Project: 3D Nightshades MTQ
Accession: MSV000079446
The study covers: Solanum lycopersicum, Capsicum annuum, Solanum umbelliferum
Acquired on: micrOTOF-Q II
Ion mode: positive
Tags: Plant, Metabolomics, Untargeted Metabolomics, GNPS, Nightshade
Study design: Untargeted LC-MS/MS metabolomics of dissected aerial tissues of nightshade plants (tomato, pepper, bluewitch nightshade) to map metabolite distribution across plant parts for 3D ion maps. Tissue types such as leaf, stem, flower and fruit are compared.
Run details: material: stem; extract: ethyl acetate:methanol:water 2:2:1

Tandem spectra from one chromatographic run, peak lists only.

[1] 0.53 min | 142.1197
low (≤ 8 %) at m/z 93.063, 99.094, 124.109.
mid (8–33 %) at m/z 96.077, 98.094.
high (> 33 %) at m/z 142.121.

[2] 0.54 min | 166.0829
low (≤ 8 %) at m/z 84.959, 93.069, 104.064, 107.047, 118.059.
mid (8–33 %) at m/z 91.050, 119.066, 121.082.
high (> 33 %) at m/z 103.050, 120.079.

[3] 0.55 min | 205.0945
mid (8–33 %) at m/z 91.051, 115.053, 117.062, 132.077, 142.061, 170.056.
high (> 33 %) at m/z 118.063, 143.071, 144.078, 146.058.

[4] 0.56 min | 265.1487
low (≤ 8 %) at m/z 89.032.
mid (8–33 %) at m/z 91.046, 108.078, 122.026, 126.090.
high (> 33 %) at m/z 117.031, 121.027, 145.026, 149.060, 177.052.

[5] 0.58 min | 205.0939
mid (8–33 %) at m/z 115.053, 117.063, 130.063, 132.079, 142.065, 143.074, 159.093.
high (> 33 %) at m/z 118.066, 144.080, 146.059.

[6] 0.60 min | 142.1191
low (≤ 8 %) at m/z 91.057, 96.079.
mid (8–33 %) at m/z 93.066, 98.096, 124.109.
high (> 33 %) at m/z 142.122.

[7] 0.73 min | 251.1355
low (≤ 8 %) at m/z 92.053, 146.028, 190.045, 232.092, 249.142.
mid (8–33 %) at m/z 89.033, 117.031, 145.028.
high (> 33 %) at m/z 135.043, 163.038.

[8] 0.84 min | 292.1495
mid (8–33 %) at m/z 93.064, 125.114, 147.044, 167.026, 277.126.
high (> 33 %) at m/z 124.111, 151.037.

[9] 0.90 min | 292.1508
low (≤ 8 %) at m/z 114.092, 126.126, 147.045, 159.088.
mid (8–33 %) at m/z 91.049, 93.066, 110.978, 151.040.
high (> 33 %) at m/z 124.109, 292.154.

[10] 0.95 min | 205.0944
mid (8–33 %) at m/z 115.051, 117.063, 142.064, 159.095, 170.062.
high (> 33 %) at m/z 118.065, 132.079, 143.073, 144.080, 146.060.

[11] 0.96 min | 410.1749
low (≤ 8 %) at m/z 91.050, 94.068, 122.024, 142.123, 188.071.
mid (8–33 %) at m/z 93.068, 110.096, 121.029, 249.133.
high (> 33 %) at m/z 248.130.

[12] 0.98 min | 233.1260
low (≤ 8 %) at m/z 107.032, 117.032.
mid (8–33 %) at m/z 91.051, 106.026, 110.093, 119.050, 124.038, 147.043.
high (> 33 %) at m/z 93.065, 233.129.

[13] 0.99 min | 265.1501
low (≤ 8 %) at m/z 89.037, 146.036, 248.127.
mid (8–33 %) at m/z 108.080, 126.091, 149.060, 177.056.
high (> 33 %) at m/z 117.033, 121.027, 145.028.

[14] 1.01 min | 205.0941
mid (8–33 %) at m/z 91.053, 115.052, 117.062, 130.063, 142.064.
high (> 33 %) at m/z 118.065, 132.080, 143.072, 144.080, 146.061.

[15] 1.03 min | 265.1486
low (≤ 8 %) at m/z 91.046, 108.078, 122.032, 134.039, 146.027.
mid (8–33 %) at m/z 149.059, 177.056.
high (> 33 %) at m/z 117.033, 121.028, 145.028.

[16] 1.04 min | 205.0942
mid (8–33 %) at m/z 115.054, 117.057, 130.064, 132.079, 142.063, 170.058.
high (> 33 %) at m/z 118.065, 143.072, 144.080, 146.060.

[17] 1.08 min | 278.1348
low (≤ 8 %) at m/z 108.016, 111.097, 140.109, 152.039, 245.070.
mid (8–33 %) at m/z 110.094.
high (> 33 %) at m/z 91.051, 93.066, 151.039.

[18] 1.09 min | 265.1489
low (≤ 8 %) at m/z 118.036, 122.033, 178.060.
mid (8–33 %) at m/z 108.079, 146.029, 149.059.
high (> 33 %) at m/z 117.033, 121.026, 145.029, 177.056.

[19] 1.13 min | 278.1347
low (≤ 8 %) at m/z 94.068, 111.098, 126.091, 140.113, 263.126.
mid (8–33 %) at m/z 91.051, 93.068, 110.096, 152.042.
high (> 33 %) at m/z 151.040.

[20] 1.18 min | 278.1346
low (≤ 8 %) at m/z 92.055, 94.070, 103.053, 111.099, 133.064, 152.040.
mid (8–33 %) at m/z 91.051.
high (> 33 %) at m/z 93.067, 110.096, 151.040.

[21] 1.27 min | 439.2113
low (≤ 8 %) at m/z 218.113, 260.143.
mid (8–33 %) at m/z 93.066, 110.095, 147.043, 151.041, 277.164, 279.144, 439.215.
high (> 33 %) at m/z 278.141.

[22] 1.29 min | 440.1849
low (≤ 8 %) at m/z 91.051, 94.071, 152.038, 280.150.
mid (8–33 %) at m/z 93.067, 110.096, 151.039, 279.145.
high (> 33 %) at m/z 278.140.

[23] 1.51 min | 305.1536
low (≤ 8 %) at m/z 111.095, 137.057, 177.053, 182.060.
mid (8–33 %) at m/z 91.051, 110.094, 153.052, 305.157.
high (> 33 %) at m/z 93.067, 181.051.

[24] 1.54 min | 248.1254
low (≤ 8 %) at m/z 92.050, 111.075, 124.108.
mid (8–33 %) at m/z 94.069, 120.045, 122.029.
high (> 33 %) at m/z 91.051, 93.067, 110.094, 121.028.

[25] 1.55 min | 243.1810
low (≤ 8 %) at m/z 91.051, 103.094, 110.975, 128.108, 201.127.
mid (8–33 %) at m/z 95.078, 98.974, 120.049, 123.113.
high (> 33 %) at m/z 102.089.

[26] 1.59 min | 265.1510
low (≤ 8 %) at m/z 89.035, 118.035, 134.036, 146.031, 178.058, 248.130.
mid (8–33 %) at m/z 149.060.
high (> 33 %) at m/z 117.033, 145.029, 177.056.

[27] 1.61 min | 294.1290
low (≤ 8 %) at m/z 91.051, 93.066, 108.080, 119.048, 126.089, 167.034.
mid (8–33 %) at m/z 124.111, 147.043, 292.156.
high (> 33 %) at m/z 151.040.

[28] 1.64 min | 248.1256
low (≤ 8 %) at m/z 92.056, 119.046, 124.113, 204.079, 207.064.
mid (8–33 %) at m/z 122.028.
high (> 33 %) at m/z 91.052, 93.068, 110.093, 121.028.

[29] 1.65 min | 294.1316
mid (8–33 %) at m/z 91.052, 93.067, 119.050, 125.112, 147.044, 151.041, 175.038, 207.061.
high (> 33 %) at m/z 124.111, 292.155.

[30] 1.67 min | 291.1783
low (≤ 8 %) at m/z 95.087, 175.038, 207.066, 230.120, 291.175.
mid (8–33 %) at m/z 91.051, 93.067, 125.117, 151.039.
high (> 33 %) at m/z 124.111.
